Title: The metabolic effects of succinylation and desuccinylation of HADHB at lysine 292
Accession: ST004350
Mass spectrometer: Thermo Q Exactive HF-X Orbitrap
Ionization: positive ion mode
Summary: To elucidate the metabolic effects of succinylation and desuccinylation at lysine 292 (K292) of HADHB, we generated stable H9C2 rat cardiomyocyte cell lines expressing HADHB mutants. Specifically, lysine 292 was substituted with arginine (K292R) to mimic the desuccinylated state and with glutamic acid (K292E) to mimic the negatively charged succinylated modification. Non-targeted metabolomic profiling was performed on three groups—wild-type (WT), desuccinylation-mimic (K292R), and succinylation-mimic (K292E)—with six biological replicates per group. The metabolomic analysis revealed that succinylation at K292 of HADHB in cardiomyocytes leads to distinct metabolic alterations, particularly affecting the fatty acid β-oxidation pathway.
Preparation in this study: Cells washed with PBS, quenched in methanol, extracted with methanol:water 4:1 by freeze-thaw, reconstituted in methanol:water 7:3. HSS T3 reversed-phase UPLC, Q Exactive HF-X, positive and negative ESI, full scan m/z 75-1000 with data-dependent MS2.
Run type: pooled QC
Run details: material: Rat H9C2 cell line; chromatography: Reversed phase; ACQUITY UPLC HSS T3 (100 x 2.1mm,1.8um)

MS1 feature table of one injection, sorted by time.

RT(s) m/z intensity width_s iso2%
282 352.133 1.7e6 6 -
282 307.111 1.2e6 6 -
282 236.043 1.2e6 4 -
282 313.236 9.3e5 58 -
282 83.067 8.2e5 5 -
283 384.260 9.7e5 4 -
284 232.101 1.9e6 4 -
284 256.046 9.8e5 3 -
284 251.047 7.7e5 105 -
285 177.127 2.0e6 8 -
285 269.175 8.8e5 17 -
285 714.557 8.1e5 7 -
285 309.167 7.5e5 15 -
285 123.049 9.9e5 17 -
285 186.149 9.1e5 13 -
286 281.138 1.7e6 7 -
286 242.175 1.6e6 4 -
286 462.227 9.3e5 10 -
287 356.190 9.2e5 7 -
288 286.092 1.9e6 4 -
288 193.123 1.4e6 18 -
288 397.180 8.0e5 4 -
288 133.101 1.6e6 19 -
288 291.241 1.0e6 6 -
289 230.175 1.0e7 5 -
289 212.165 8.1e6 5 -
289 184.169 1.9e6 4 -
289 252.156 1.7e6 5 -
289 83.067 1.0e6 22 -
289 659.748 9.7e5 13 -
289 342.136 7.6e5 11 -
290 261.127 2.6e6 7 -
290 157.122 1.5e6 8 -
290 287.048 1.3e6 4 -
290 111.519 1.3e6 50 -
290 88.113 7.4e5 25 -
291 95.050 1.9e6 6 -
291 222.055 1.6e6 107 -
291 616.234 1.1e6 5 -
291 149.132 8.0e5 13 -
291 234.957 7.7e5 22 -
291 302.196 7.5e5 3 -
292 598.826 9.5e5 5 -
292 196.004 9.1e5 68 -
292 244.190 8.4e5 18 -
293 881.436 2.3e6 11 -
293 297.137 9.7e5 7 -
293 113.096 8.1e5 6 -
294 102.536 2.9e6 185 -
294 881.492 2.8e6 9 -
294 200.165 2.0e6 11 -
294 249.147 1.4e6 7 -
294 227.165 1.2e6 5 -
294 364.121 8.9e5 8 -
294 191.143 1.1e6 7 -
294 236.957 9.5e5 84 -
294 516.183 9.1e5 4 -
294 171.138 9.0e5 54 -
295 232.137 5.0e6 6 -
295 251.000 7.4e5 27 -
296 257.222 3.8e6 4 -
296 198.186 3.1e6 4 -
296 238.177 1.6e6 3 -
296 396.147 1.4e6 4 -
296 240.196 1.2e6 4 -
296 163.149 1.1e6 4 -
296 793.494 9.2e5 6 -
296 171.101 7.5e5 10 -
297 139.018 6.0e6 204 -
297 558.249 4.5e6 4 44
297 526.222 1.4e6 3 -
297 404.363 8.3e5 103 -
297 340.158 4.3e6 4 -
297 208.155 7.9e5 6 -
298 180.102 1.6e6 5 -
298 209.132 1.5e6 10 -
298 621.315 1.3e6 4 -
298 178.123 8.0e5 5 -
299 332.188 2.1e6 6 -
299 237.184 1.8e6 7 -
299 546.193 1.2e6 3 -
299 178.099 1.1e6 3 -
300 361.178 1.2e6 5 -
300 211.169 1.1e6 26 -
300 618.308 1.1e6 13 -
300 833.792 8.8e5 7 -
300 293.196 8.1e5 4 -
300 159.117 3.5e6 5 -
300 659.825 1.3e6 9 -
300 117.070 8.5e5 5 -
300 684.198 8.5e5 23 -
301 181.122 2.9e6 11 -
301 153.128 2.4e6 9 -
301 199.132 1.3e6 8 -
301 241.179 1.3e6 5 -
301 258.170 1.2e6 5 -
302 290.270 3.8e6 8 -
302 202.216 1.9e6 9 -
302 164.067 8.7e5 36 -
302 213.111 7.9e5 22 -
